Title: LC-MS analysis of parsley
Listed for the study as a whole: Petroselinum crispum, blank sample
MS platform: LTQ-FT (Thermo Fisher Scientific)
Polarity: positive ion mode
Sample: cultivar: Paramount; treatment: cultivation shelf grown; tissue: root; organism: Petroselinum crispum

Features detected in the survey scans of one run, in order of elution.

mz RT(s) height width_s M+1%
921.4899 702 8.7e4 10 -
707.3056 702 7.4e4 22 -
615.7937 702 7.1e4 30 -
943.9391 702 7.0e4 13 -
671.9631 702 6.5e4 28 -
963.5340 702 6.2e4 30 -
745.5393 702 5.1e4 28 -
171.0761 702 3.9e4 26 -
422.3006 702 3.8e4 14 -
842.1103 702 3.3e4 31 -
294.1423 702 3.2e4 24 -
1122.3593 704 1.3e5 28 -
518.8378 704 1.2e5 30 -
824.3882 704 1.1e5 9 106
1019.1475 704 1.1e5 11 189
610.5664 704 1.0e5 30 -
1165.8832 704 9.8e4 14 -
839.1628 704 9.7e4 30 -
846.0724 704 9.4e4 28 -
1067.8372 704 9.4e4 13 101
970.4594 704 9.3e4 13 112
1262.9319 704 9.1e4 16 -
425.2993 704 8.9e4 24 -
845.0783 704 8.5e4 28 -
460.7429 704 8.3e4 23 -
368.5950 704 8.2e4 19 -
677.2963 704 8.2e4 15 -
483.7229 704 8.1e4 28 -
780.3414 704 7.7e4 20 -
1116.5272 704 7.3e4 14 170
872.7501 704 7.1e4 11 162
751.7733 704 7.0e4 26 -
479.8503 704 6.9e4 28 -
564.7209 704 6.7e4 30 -
853.3743 704 5.8e4 18 72
604.2607 704 5.8e4 20 -
1105.1740 704 5.2e4 14 -
1118.8668 704 5.0e4 30 -
775.6974 704 5.0e4 13 -
293.1405 704 4.9e4 10 -
527.0724 704 4.5e4 26 -
517.3450 704 4.4e4 28 -
691.0805 704 4.3e4 26 -
450.7884 704 4.1e4 32 -
1351.4534 704 3.6e4 23 -
327.5371 704 3.4e4 24 -
959.4382 704 3.2e4 11 -
394.9233 707 1.2e5 16 -
1165.5513 707 1.0e5 16 -
585.2671 707 8.7e4 18 54
1343.8776 707 7.9e4 22 -
1348.9160 707 7.7e4 22 -
1353.9989 707 7.5e4 22 -
1276.3520 707 6.8e4 11 -
1313.1230 707 5.9e4 9 -
731.6862 707 5.8e4 14 -
1202.5482 707 5.1e4 14 -
861.7208 707 4.6e4 14 -
611.6045 707 4.5e4 31 -
425.3172 707 3.9e4 32 -
449.3804 707 3.6e4 28 -
837.2086 707 3.4e4 21 -
1133.5442 709 1.3e5 12 -
1170.0617 709 1.3e5 14 161
1315.9634 709 1.2e5 9 -
1315.8780 709 1.2e5 9 110
1218.2509 709 1.2e5 9 161
1266.9392 709 1.1e5 9 145
1352.8967 709 1.0e5 12 -
613.6920 709 1.0e5 30 -
519.5873 709 9.8e4 28 61
1243.5973 709 9.8e4 9 -
1133.2925 709 9.6e4 9 -
878.9258 709 8.9e4 11 -
674.4832 709 8.9e4 26 -
518.0903 709 8.8e4 30 -
425.3026 709 8.8e4 13 -
1239.5885 709 8.6e4 11 -
1389.1640 709 8.4e4 7 -
520.7159 709 8.3e4 30 -
481.7788 709 8.3e4 30 -
1096.7752 709 8.0e4 9 114
450.5060 709 7.8e4 28 -
1353.1489 709 7.6e4 9 -
1239.8397 709 7.3e4 11 -
1203.5719 709 7.0e4 9 -
841.1247 709 6.9e4 26 -
840.1426 709 6.6e4 30 -
520.3392 709 6.3e4 30 -
480.8126 709 6.3e4 28 -
561.6341 709 6.1e4 28 -
959.1021 709 5.9e4 16 -
1425.4363 709 5.9e4 9 -
926.9068 709 5.5e4 18 -
562.5125 709 5.4e4 30 -
670.7099 709 5.2e4 26 -
559.8854 709 5.1e4 22 -
512.7508 709 5.0e4 16 -
1126.0240 709 5.0e4 24 -
731.3267 709 4.6e4 14 -
829.0327 709 4.2e4 9 -
520.9673 709 4.2e4 29 -
517.5932 709 4.0e4 28 -
612.6466 711 1.3e5 30 -
481.1343 711 1.2e5 28 -
847.0689 711 1.2e5 26 -
1279.3584 711 1.1e5 9 -
563.8354 711 1.1e5 28 -
1125.8726 711 1.1e5 28 -
1105.7527 711 9.6e4 24 -
1316.2963 711 9.5e4 12 250
394.9285 711 9.4e4 32 -
921.4702 711 9.3e4 30 -
877.3837 711 8.5e4 14 -
482.1018 711 8.4e4 30 -
1364.6523 711 8.0e4 9 187
1134.0446 711 7.4e4 9 -
480.4915 711 7.3e4 28 -
483.0733 711 7.1e4 30 -
960.9596 711 6.8e4 24 -
425.3069 711 6.7e4 22 -
560.7584 711 6.4e4 30 -
877.7206 711 6.2e4 9 -
460.7488 711 6.2e4 32 -
516.2310 711 6.0e4 26 -
1129.4095 711 5.9e4 28 -
519.9630 711 5.8e4 26 -
957.1223 711 5.8e4 28 -
480.1706 711 5.4e4 30 -
368.6012 711 5.4e4 22 -
448.5394 711 5.3e4 26 -
451.0710 711 5.3e4 28 -
394.9169 711 5.2e4 21 -
750.9880 711 4.8e4 30 -
1213.9033 711 4.7e4 11 -
450.2239 711 4.3e4 31 -
558.5810 711 4.1e4 26 -
522.2284 711 4.1e4 26 -
516.7256 711 4.0e4 28 -
749.4238 711 4.0e4 23 -
448.2598 711 3.9e4 31 -
1352.2951 711 3.2e4 16 341
1243.3439 714 8.6e4 12 77
1207.0758 714 7.9e4 12 -
293.1409 714 4.8e4 11 -
127.3348 714 3.5e4 31 -
517.4691 714 3.2e4 19 -
634.2718 716 8.1e4 13 -
537.1912 718 8.5e4 15 -
425.2921 718 7.3e4 16 -
493.1337 718 4.1e4 8 -
394.9334 720 5.9e4 14 -
586.2711 720 5.0e4 13 -
691.1282 722 1.1e5 18 -
665.2239 722 9.3e4 12 -
789.8558 722 6.6e4 12 -
552.9199 722 4.8e4 14 -
921.4912 722 4.2e4 10 -
460.7545 722 3.5e4 14 -
491.2078 724 9.8e4 10 25
148.0604 724 3.0e4 12 -
489.1922 726 6.6e4 10 -
148.0599 726 4.2e4 15 -
295.1131 726 2.9e4 6 -
504.1553 728 8.4e4 11 -
666.2077 728 7.8e4 11 22
330.1391 732 1.2e5 11 -
564.2125 732 4.7e4 11 -
392.1237 732 3.2e4 9 -
614.3152 734 8.2e4 16 -
383.0932 734 4.4e4 11 -
221.0421 735 4.8e4 15 -
221.0413 735 3.5e4 17 -
345.1385 737 5.0e4 7 -
552.8958 739 8.1e4 11 -
362.1651 739 2.9e4 7 -
383.0946 741 9.4e4 15 20
996.3612 741 6.5e4 11 42
789.8435 741 4.6e4 14 -
1382.1836 741 4.0e4 12 -
1105.7626 741 3.5e4 12 -
921.4775 741 3.2e4 12 -
460.7503 741 3.1e4 12 -
725.2120 741 3.0e4 10 -
425.3088 741 2.9e4 17 -
638.2136 743 1.1e5 12 28
866.3351 743 8.1e4 10 33
624.2341 743 7.8e4 12 21
552.9028 743 7.7e4 12 -
637.2296 743 4.3e4 10 19
394.9306 743 4.0e4 16 -
608.2399 743 3.8e4 10 -
594.2234 743 3.8e4 12 -
623.1748 743 3.8e4 10 -
462.1299 743 3.7e4 8 -
527.1581 743 3.1e4 10 -
994.3441 743 3.0e4 14 -
649.2186 745 1.2e5 10 19
507.1917 745 1.0e5 14 21
885.2482 745 9.4e4 12 25
614.3183 745 9.2e4 12 -
552.8881 745 8.3e4 8 -
345.1390 745 7.9e4 8 12
441.1001 745 7.0e4 12 -
1155.4141 745 6.0e4 10 18
343.1230 745 5.9e4 6 -
487.1655 745 5.8e4 10 -
1107.3222 745 5.4e4 10 37
864.3190 745 5.1e4 12 39
603.1529 745 4.2e4 10 -
360.1497 745 3.9e4 16 -
281.0631 745 3.5e4 17 -
705.1851 745 3.1e4 6 -
425.3031 745 2.9e4 16 -
505.1761 747 9.4e4 12 16
681.2307 747 6.7e4 19 22
1189.4332 755 5.9e4 13 47
519.1777 765 5.1e4 8 28
831.3075 765 4.6e4 8 -
783.2163 767 8.5e4 8 28
1302.4671 767 5.4e4 8 -
1407.4286 767 4.6e4 10 -
691.1205 767 4.1e4 11 -
1173.4250 767 3.0e4 8 -
780.2875 769 1.2e5 10 34
614.3161 769 9.7e4 10 -
691.1025 769 8.5e4 10 -
552.8867 769 8.3e4 12 -
502.6260 769 5.5e4 13 -
394.9228 769 4.7e4 10 -
446.1865 769 4.2e4 19 -
1369.4712 771 1.2e5 25 63
1117.3858 771 7.4e4 21 89
1120.6131 771 7.2e4 33 -
1369.9731 771 6.6e4 21 118
1124.1132 771 6.2e4 37 -
789.8286 771 5.5e4 10 -
1199.4161 771 5.4e4 25 -
1127.6356 771 5.2e4 35 -
614.3064 771 5.1e4 11 -
1027.8572 771 4.9e4 13 -
846.0703 771 3.7e4 39 -
476.1971 771 3.7e4 10 -
481.7789 771 3.7e4 33 -
502.6188 771 3.4e4 10 -
671.9648 771 2.9e4 25 -
394.9183 771 2.9e4 8 -
523.1865 773 1.1e5 29 22
552.8947 773 8.1e4 12 -
691.1124 773 8.0e4 12 -
289.0915 773 6.1e4 10 -
1279.4403 773 5.7e4 19 62
829.2813 773 5.4e4 21 -
1108.3825 773 5.3e4 23 66
502.6322 773 5.2e4 12 -
506.1794 773 4.9e4 25 -
687.1739 773 4.4e4 9 31
1125.8716 773 3.9e4 35 -
973.3243 773 3.7e4 13 -
365.1050 773 3.5e4 15 -
460.7471 773 3.3e4 12 -
1351.4578 773 3.2e4 15 77
1010.3465 773 3.2e4 25 -
368.5976 773 3.0e4 10 -
425.3054 773 3.0e4 13 -
1189.4061 775 9.9e4 25 52
1198.4131 775 9.7e4 23 95
552.9131 775 7.6e4 15 -
361.1337 775 5.0e4 25 -
502.6495 775 5.0e4 16 -
394.9394 775 4.1e4 17 -
649.1983 775 4.0e4 17 28
425.3178 775 3.4e4 23 -
1360.9670 775 2.9e4 23 -
1199.9169 775 2.9e4 23 -
811.2710 777 1.2e5 15 31
388.1811 777 1.0e5 23 21
691.1296 777 7.7e4 9 -
381.0733 777 4.5e4 13 -
416.1760 777 4.0e4 15 -
394.9331 777 3.9e4 29 -
360.1440 777 3.3e4 13 26
425.3117 777 2.9e4 29 -
614.3376 779 9.1e4 9 -
552.9061 779 7.4e4 21 -
789.8558 779 4.8e4 9 -
502.6436 779 4.6e4 17 -
707.2216 779 3.7e4 58 -
1118.3891 779 3.6e4 25 87
1189.9088 779 3.5e4 19 147
1009.3445 780 6.7e4 23 -
614.3472 780 6.3e4 17 -
1288.4452 780 3.3e4 25 130
325.1067 780 2.9e4 23 -
614.3559 782 9.0e4 14 -
552.9216 782 7.9e4 8 -
525.1213 782 6.6e4 23 23
1108.8833 782 5.8e4 21 45
668.2322 782 5.2e4 21 -
789.8776 782 4.3e4 16 -
394.9469 782 4.2e4 8 -
381.0733 782 3.6e4 16 -
800.3024 782 3.3e4 14 -
1360.4674 782 3.2e4 19 48
344.1267 782 3.0e4 18 -
490.1764 784 1.3e5 20 22
504.1920 784 1.1e5 17 14
342.1393 784 7.7e4 21 -
666.2449 784 5.6e4 21 -
1279.9404 784 3.7e4 23 -
363.0684 784 3.5e4 23 -
684.2556 786 1.1e5 29 30
1386.4983 786 8.4e4 42 63
846.3090 786 6.1e4 16 -
416.1760 786 5.7e4 6 -
704.2711 786 4.0e4 47 -
1188.4245 786 3.4e4 27 -
705.1849 788 9.1e4 21 33
552.8990 788 6.6e4 18 -
286.0922 788 6.3e4 13 -
867.2380 788 4.5e4 18 33
289.0917 788 3.9e4 10 -
547.2343 790 5.7e4 14 -
490.1957 792 3.1e4 18 -
652.2290 792 3.1e4 21 -
1026.3715 794 6.7e4 25 -
1407.4282 794 5.8e4 31 59
614.3137 794 5.4e4 17 -
691.0996 794 4.7e4 14 -
552.8834 794 4.4e4 33 -
651.2452 796 7.0e4 17 31
1227.3648 796 6.9e4 19 48
885.2481 796 6.2e4 22 46
1047.3025 796 5.1e4 21 49
712.1995 796 4.0e4 31 51
789.8233 796 3.0e4 23 -
1206.4347 798 1.1e5 22 46
783.2163 800 7.7e4 35 25
541.1409 802 3.7e4 35 37
490.1959 802 3.2e4 25 -
702.2422 804 4.0e4 41 -
831.3086 806 3.1e4 39 -
263.0161 808 6.1e4 8 -
614.3068 808 4.2e4 12 -
883.2570 808 3.5e4 29 -
738.1507 808 3.0e4 31 57
691.0764 810 3.6e4 12 -
272.0876 815 4.7e4 8 -
263.0162 817 1.1e5 14 8
487.0694 817 4.4e4 14 17
242.0870 817 3.6e4 16 -
580.1539 821 1.1e5 13 18
922.2699 821 2.9e4 11 36
242.0870 821 2.9e4 9 -
591.1528 825 5.6e4 11 16
651.2453 827 8.5e4 9 29
475.0743 827 5.0e4 7 -
193.0706 827 4.5e4 9 -
742.2068 827 4.2e4 7 -
787.2285 827 3.4e4 7 -
1206.4346 827 3.2e4 9 66
570.2234 827 2.9e4 9 -
885.2474 829 1.2e5 9 25
1026.3718 829 9.7e4 5 39
1047.3023 829 6.3e4 5 -
249.0370 829 5.5e4 7 -
459.1109 829 4.7e4 7 -
753.2061 829 4.5e4 7 -
193.0698 829 4.1e4 11 -
732.2767 829 3.5e4 9 -
622.2547 832 1.2e5 6 -
659.1428 832 1.2e5 6 -
662.2136 832 1.1e5 6 -
624.2343 832 7.1e4 6 -
328.1598 832 7.1e4 4 -
502.6338 832 6.0e4 11 -
683.1427 832 5.9e4 6 -
645.1638 832 5.0e4 5 -
552.9084 834 1.2e5 8 -
691.1313 834 1.1e5 13 -
967.4190 834 1.0e5 11 -
724.2867 834 8.6e4 6 -
650.2070 834 8.3e4 13 -
502.6454 834 7.9e4 8 -
465.2075 834 7.3e4 6 -
883.2666 834 5.9e4 6 -
552.8806 834 5.4e4 15 -
425.3170 834 4.8e4 11 -
966.1207 834 4.7e4 11 -
751.7719 834 4.2e4 15 -
564.7190 834 3.6e4 13 -
305.1703 834 3.4e4 11 -
502.6213 834 3.2e4 11 -
562.5122 834 3.1e4 11 -
611.6058 834 3.0e4 15 -
745.5421 834 2.9e4 10 -
392.1660 835 1.3e5 6 -
964.8254 835 1.3e5 11 -
928.2711 835 1.3e5 6 46
517.7182 835 1.2e5 13 -
